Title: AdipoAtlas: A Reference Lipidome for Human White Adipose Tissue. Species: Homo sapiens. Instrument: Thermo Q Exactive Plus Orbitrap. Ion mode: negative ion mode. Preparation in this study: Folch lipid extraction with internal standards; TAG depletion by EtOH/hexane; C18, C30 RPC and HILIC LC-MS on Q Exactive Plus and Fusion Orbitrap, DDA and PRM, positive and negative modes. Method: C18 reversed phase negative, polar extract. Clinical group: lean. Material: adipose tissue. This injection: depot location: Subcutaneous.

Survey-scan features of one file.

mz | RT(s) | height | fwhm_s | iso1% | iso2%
203.936 | 30 | 2.5e5 | 2 | - | -
196.885 | 30 | 1.1e5 | 23 | - | -
324.846 | 30 | 8.0e4 | 8 | - | -
159.947 | 30 | 6.6e4 | 3 | - | -
255.233 | 30 | 5.8e4 | 5 | - | -
281.248 | 30 | 4.4e4 | 5 | - | -
552.723 | 31 | 1.1e6 | 3 | 35 | -
143.939 | 31 | 1.1e6 | 4 | - | -
353.848 | 31 | 1.1e6 | 4 | - | -
180.899 | 31 | 1.1e6 | 21 | - | -
628.718 | 31 | 9.6e5 | 2 | 20 | 26
207.918 | 31 | 9.3e5 | 5 | - | -
340.854 | 31 | 8.1e5 | 2 | - | -
321.872 | 31 | 7.6e5 | 2 | - | -
406.793 | 31 | 7.2e5 | 2 | - | -
187.941 | 31 | 6.9e5 | 3 | - | -
481.791 | 31 | 6.6e5 | 2 | - | -
333.859 | 31 | 6.6e5 | 3 | - | -
325.854 | 31 | 6.2e5 | 5 | - | -
103.920 | 31 | 6.2e5 | 3 | - | -
280.868 | 31 | 5.9e5 | 2 | - | -
136.910 | 31 | 5.7e5 | 24 | - | -
101.952 | 31 | 5.6e5 | 2 | - | -
148.942 | 31 | 5.5e5 | 3 | - | -
260.862 | 31 | 5.5e5 | 2 | - | -
350.910 | 31 | 5.5e5 | 3 | - | -
309.864 | 31 | 5.4e5 | 2 | - | -
103.949 | 31 | 5.2e5 | 3 | 15 | -
100.905 | 31 | 5.1e5 | 4 | - | -
163.928 | 31 | 4.9e5 | 3 | - | -
249.978 | 31 | 4.8e5 | 10 | - | -
146.941 | 31 | 4.6e5 | 2 | - | -
148.918 | 31 | 4.2e5 | 3 | - | -
100.904 | 31 | 4.1e5 | 5 | - | -
240.910 | 31 | 3.5e5 | 2 | - | -
182.896 | 31 | 3.4e5 | 21 | - | -
486.784 | 31 | 3.4e5 | 2 | - | -
305.860 | 31 | 3.0e5 | 3 | - | -
498.783 | 31 | 2.9e5 | 5 | - | -
394.793 | 31 | 2.8e5 | 2 | - | -
121.029 | 31 | 2.7e5 | 7 | 13 | -
422.788 | 31 | 2.7e5 | 2 | - | -
194.924 | 31 | 2.6e5 | 3 | - | -
626.723 | 31 | 2.5e5 | 2 | 65 | -
453.785 | 31 | 2.3e5 | 3 | - | -
774.649 | 31 | 2.3e5 | 2 | - | -
312.859 | 31 | 2.2e5 | 3 | - | -
148.939 | 31 | 2.2e5 | 3 | - | -
421.796 | 31 | 2.2e5 | 2 | - | -
352.852 | 31 | 2.2e5 | 2 | - | -
145.930 | 31 | 2.1e5 | 3 | - | -
586.708 | 31 | 2.1e5 | 3 | - | -
250.858 | 31 | 2.0e5 | 2 | - | -
316.869 | 31 | 2.0e5 | 3 | 22 | -
162.878 | 31 | 2.0e5 | 2 | - | -
340.835 | 31 | 2.0e5 | 3 | - | -
332.868 | 31 | 2.0e5 | 2 | - | -
232.931 | 31 | 2.0e5 | 3 | - | -
444.785 | 31 | 2.0e5 | 2 | - | -
846.578 | 31 | 2.0e5 | 2 | - | -
138.907 | 31 | 2.0e5 | 24 | - | -
294.869 | 31 | 1.9e5 | 2 | - | -
407.791 | 31 | 1.8e5 | 2 | - | -
163.941 | 31 | 1.8e5 | 4 | - | -
148.936 | 31 | 1.7e5 | 3 | - | -
412.784 | 31 | 1.7e5 | 2 | - | -
171.102 | 31 | 1.7e5 | 8 | - | -
386.841 | 31 | 1.6e5 | 4 | - | -
290.873 | 31 | 1.6e5 | 3 | - | -
146.942 | 31 | 1.5e5 | 2 | - | -
670.658 | 31 | 1.5e5 | 4 | 49 | -
349.866 | 31 | 1.5e5 | 2 | - | -
333.866 | 31 | 1.5e5 | 2 | - | -
360.756 | 31 | 1.5e5 | 3 | - | -
438.835 | 31 | 1.5e5 | 3 | - | -
104.929 | 31 | 1.5e5 | 2 | - | -
804.567 | 31 | 1.5e5 | 3 | - | -
161.925 | 31 | 1.4e5 | 3 | - | -
278.853 | 31 | 1.4e5 | 3 | - | -
179.936 | 31 | 1.4e5 | 2 | - | -
776.649 | 31 | 1.4e5 | 2 | - | -
124.004 | 31 | 1.3e5 | 12 | - | -
191.923 | 31 | 1.3e5 | 2 | - | -
499.778 | 31 | 1.3e5 | 3 | - | -
150.934 | 31 | 1.2e5 | 2 | - | -
626.648 | 31 | 1.2e5 | 3 | - | -
263.866 | 31 | 1.2e5 | 2 | - | -
305.864 | 31 | 1.2e5 | 4 | - | -
205.935 | 31 | 1.1e5 | 4 | - | -
104.928 | 31 | 1.1e5 | 3 | - | -
245.983 | 31 | 1.1e5 | 3 | - | -
550.727 | 31 | 1.1e5 | 3 | 48 | -
291.872 | 31 | 1.0e5 | 2 | - | -
351.853 | 31 | 1.0e5 | 4 | - | -
479.710 | 31 | 1.0e5 | 2 | - | -
254.865 | 31 | 9.4e4 | 2 | - | -
632.714 | 31 | 9.4e4 | 2 | - | -
131.071 | 31 | 9.1e4 | 14 | - | -
201.932 | 31 | 9.1e4 | 2 | - | -
348.858 | 31 | 9.1e4 | 2 | - | -
323.858 | 31 | 8.9e4 | 5 | - | -
342.851 | 31 | 8.8e4 | 2 | - | -
279.861 | 31 | 8.7e4 | 5 | - | -
101.940 | 31 | 8.5e4 | 2 | - | -
105.936 | 31 | 8.5e4 | 4 | - | -
122.024 | 31 | 8.2e4 | 10 | - | -
185.933 | 31 | 8.0e4 | 3 | - | -
478.798 | 31 | 7.7e4 | 3 | - | -
162.933 | 31 | 7.7e4 | 4 | - | -
309.857 | 31 | 7.6e4 | 2 | - | -
479.788 | 31 | 7.2e4 | 3 | - | -
844.582 | 31 | 7.1e4 | 2 | - | -
772.652 | 31 | 7.1e4 | 2 | - | -
173.118 | 31 | 6.8e4 | 4 | - | -
1064.437 | 31 | 6.5e4 | 2 | - | -
149.937 | 31 | 6.5e4 | 3 | - | -
157.931 | 31 | 6.4e4 | 2 | - | -
185.118 | 31 | 6.0e4 | 6 | - | -
124.955 | 31 | 6.0e4 | 4 | - | -
778.645 | 31 | 5.6e4 | 2 | - | -
311.862 | 31 | 5.3e4 | 4 | - | -
571.708 | 31 | 5.2e4 | 5 | - | -
153.997 | 31 | 5.1e4 | 3 | - | -
152.895 | 31 | 5.0e4 | 3 | - | -
150.916 | 31 | 4.9e4 | 4 | - | -
656.642 | 31 | 4.7e4 | 3 | - | -
304.873 | 31 | 4.6e4 | 3 | - | -
386.759 | 31 | 4.5e4 | 5 | - | -
269.212 | 31 | 4.2e4 | 8 | - | -
599.716 | 31 | 4.0e4 | 5 | - | -
700.648 | 31 | 7.1e5 | 3 | 20 | 24
672.653 | 31 | 4.7e5 | 3 | 14 | 19
434.756 | 31 | 4.5e5 | 3 | - | -
146.935 | 31 | 3.5e5 | 2 | - | -
129.055 | 31 | 3.1e5 | 3 | - | -
436.754 | 31 | 3.0e5 | 3 | - | -
324.834 | 31 | 2.6e5 | 6 | - | -
146.941 | 31 | 2.4e5 | 3 | - | -
339.856 | 31 | 2.1e5 | 2 | - | -
142.896 | 31 | 1.9e5 | 5 | - | -
698.653 | 31 | 1.8e5 | 3 | 66 | -
362.875 | 31 | 1.7e5 | 3 | - | -
558.714 | 31 | 1.7e5 | 3 | - | -
772.578 | 31 | 1.5e5 | 3 | - | -
112.999 | 31 | 1.3e5 | 10 | - | -
918.508 | 31 | 1.2e5 | 3 | 33 | -
658.637 | 31 | 1.1e5 | 3 | - | -
446.783 | 31 | 1.1e5 | 3 | - | -
186.003 | 31 | 9.6e4 | 10 | - | -
414.798 | 31 | 9.5e4 | 2 | - | -
229.937 | 31 | 9.0e4 | 2 | - | -
157.123 | 31 | 8.8e4 | 3 | - | -
442.793 | 31 | 8.8e4 | 5 | - | -
344.852 | 31 | 8.7e4 | 4 | - | -
159.102 | 31 | 8.3e4 | 3 | - | -
118.041 | 31 | 8.3e4 | 13 | - | -
704.645 | 31 | 8.0e4 | 3 | - | -
288.826 | 31 | 8.0e4 | 3 | - | -
210.876 | 31 | 7.9e4 | 3 | - | -
848.578 | 31 | 7.8e4 | 3 | - | -
916.512 | 31 | 7.5e4 | 3 | - | -
141.943 | 31 | 6.8e4 | 3 | - | -
470.764 | 31 | 6.6e4 | 4 | 45 | -
318.854 | 31 | 6.4e4 | 2 | - | -
298.855 | 31 | 5.9e4 | 4 | - | -
425.778 | 31 | 5.8e4 | 4 | - | -
205.923 | 31 | 5.5e4 | 4 | - | -
134.024 | 31 | 5.3e4 | 6 | - | -
151.040 | 31 | 5.1e4 | 13 | - | -
802.572 | 31 | 5.0e4 | 4 | - | -
358.846 | 31 | 4.9e4 | 3 | - | -
184.889 | 31 | 4.8e4 | 5 | - | -
346.849 | 31 | 4.6e4 | 5 | - | -
146.024 | 31 | 4.0e4 | 9 | - | -
770.582 | 31 | 3.8e4 | 4 | - | -
297.243 | 31 | 3.4e4 | 12 | - | -
157.087 | 32 | 2.0e5 | 9 | - | -
327.829 | 32 | 1.0e5 | 7 | - | -
111.009 | 32 | 8.0e4 | 13 | - | -
479.796 | 32 | 7.3e4 | 3 | - | -
109.029 | 32 | 6.7e4 | 32 | - | -
139.999 | 32 | 5.0e4 | 16 | - | -
305.081 | 32 | 4.8e4 | 2 | - | -
153.055 | 32 | 4.5e4 | 6 | - | -
228.070 | 32 | 2.8e5 | 32 | 15 | -
472.759 | 32 | 2.0e5 | 7 | - | -
768.635 | 32 | 1.4e5 | 5 | 24 | 34
117.055 | 32 | 9.1e4 | 19 | - | -
162.983 | 32 | 4.9e4 | 7 | - | -
224.038 | 32 | 4.8e4 | 19 | - | -
622.705 | 33 | 3.7e5 | 6 | 19 | 24
198.803 | 33 | 2.4e5 | 4 | - | -
612.746 | 33 | 1.3e5 | 6 | - | -
544.689 | 33 | 1.3e5 | 6 | - | -
492.770 | 33 | 1.3e5 | 8 | - | -
620.710 | 33 | 1.2e5 | 6 | 46 | -
398.759 | 33 | 1.2e5 | 6 | - | -
325.833 | 33 | 9.9e4 | 10 | - | -
296.839 | 33 | 8.1e4 | 6 | - | -
474.756 | 33 | 7.4e4 | 5 | - | -
